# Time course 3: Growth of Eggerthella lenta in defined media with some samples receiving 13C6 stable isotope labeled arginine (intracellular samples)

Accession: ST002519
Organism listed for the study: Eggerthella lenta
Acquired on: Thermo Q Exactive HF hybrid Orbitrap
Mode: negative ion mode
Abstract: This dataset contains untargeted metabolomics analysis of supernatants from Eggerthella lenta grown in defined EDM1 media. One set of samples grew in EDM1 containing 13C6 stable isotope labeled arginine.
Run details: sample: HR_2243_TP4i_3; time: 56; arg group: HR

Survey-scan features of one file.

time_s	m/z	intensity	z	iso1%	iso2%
600	216.854	1.1e5	-	-	-
600	314.896	7.8e4	-	-	-
600	296.820	4.3e4	1	25	-
600	259.849	4.0e4	-	-	-
600	215.869	3.3e4	-	-	-
600	316.844	2.9e4	-	-	-
600	336.878	2.3e4	-	-	-
600	346.834	1.4e4	-	-	-
600	91.020	5.3e4	-	-	-
601	181.938	4.1e4	-	-	-
603	96.953	3.5e4	-	-	-
603	115.897	2.2e4	-	-	-
603	532.832	1.7e4	-	-	-
603	118.051	2.1e5	-	-	-
603	130.051	1.5e5	-	-	-
603	176.936	9.4e4	-	-	-
603	248.922	7.3e4	-	-	-
603	113.926	6.3e4	-	-	-
603	179.892	3.4e4	-	-	-
605	231.996	1.5e4	-	-	-
606	116.921	1.6e5	-	-	-
606	314.906	8.1e4	-	-	-
606	159.979	2.0e4	-	-	-
607	111.020	1.5e5	-	-	-
607	292.924	5.8e4	-	-	-
607	412.884	3.9e4	-	-	-
607	132.924	2.4e4	-	-	-
607	198.918	2.1e4	-	-	-
607	216.929	1.3e5	-	-	-
607	145.924	7.4e4	1	12	-
607	90.988	4.6e4	-	-	-
607	336.888	3.6e4	-	-	-
607	61.979	2.6e4	-	-	-
607	115.898	2.2e4	-	-	-
607	434.866	2.1e4	-	-	-
607	116.905	2.0e4	-	-	-
607	177.903	1.6e4	-	-	-
607	116.997	1.6e4	-	-	-
608	294.872	3.0e4	-	-	-
608	262.922	1.4e4	-	-	-
609	116.931	1.5e4	-	-	-
610	160.936	3.9e4	-	-	-
610	284.916	3.1e4	-	-	-
610	414.831	1.5e4	-	-	-
610	301.906	1.6e4	-	-	-
610	162.914	1.6e4	-	-	-
611	597.672	3.2e4	2	94	-
611	599.176	1.9e4	-	-	-
611	195.906	1.7e4	-	-	-
611	597.170	1.6e4	-	-	-
612	194.906	1.1e5	-	-	-
612	99.926	9.5e4	-	-	-
612	113.926	8.0e4	-	-	-
612	213.880	5.1e4	-	-	-
612	91.000	1.8e4	-	-	-
612	96.966	1.5e4	-	-	-
613	118.051	1.9e5	-	-	-
613	130.051	1.6e5	-	-	-
613	158.979	1.6e5	-	-	-
613	116.921	1.5e5	1	9	-
613	117.929	1.4e5	-	-	-
613	111.020	1.4e5	-	-	-
613	117.919	4.1e4	-	-	-
613	142.929	3.7e4	-	-	-
613	316.854	3.6e4	-	-	-
613	215.877	2.3e4	-	-	-
613	116.952	2.0e4	-	-	-
613	346.843	1.6e4	-	-	-
613	212.132	1.5e4	-	-	-
613	160.976	2.3e4	-	-	-
613	91.007	2.2e4	-	-	-
613	210.950	2.0e4	-	-	-
613	154.928	1.6e4	-	-	-
614	115.925	1.7e4	-	-	-
618	111.020	1.3e5	-	-	-
618	91.021	1.8e4	-	-	-
618	212.017	1.4e4	-	-	-
620	117.929	1.0e5	-	-	-
620	121.030	4.5e4	-	-	-
621	111.020	1.4e5	-	-	-
621	201.906	2.1e4	-	-	-
622	116.931	1.4e4	-	-	-
624	96.960	1.3e5	-	-	-
624	330.871	1.5e4	-	-	-
625	96.972	2.3e4	-	-	-
628	300.881	1.4e4	-	-	-
629	78.959	9.8e4	-	-	-
631	91.020	4.1e4	-	-	-
632	96.960	9.1e4	-	-	-
632	146.961	4.7e4	-	-	-
632	248.910	4.0e4	-	-	-
632	96.952	2.2e4	-	-	-
632	129.936	2.1e4	-	-	-
632	118.051	1.7e5	-	-	-
632	111.020	1.6e5	-	-	-
632	130.051	1.5e5	-	-	-
632	102.020	1.1e5	-	-	-
632	174.913	2.1e4	-	-	-
632	61.979	2.0e4	-	-	-
632	346.887	1.8e4	-	-	-
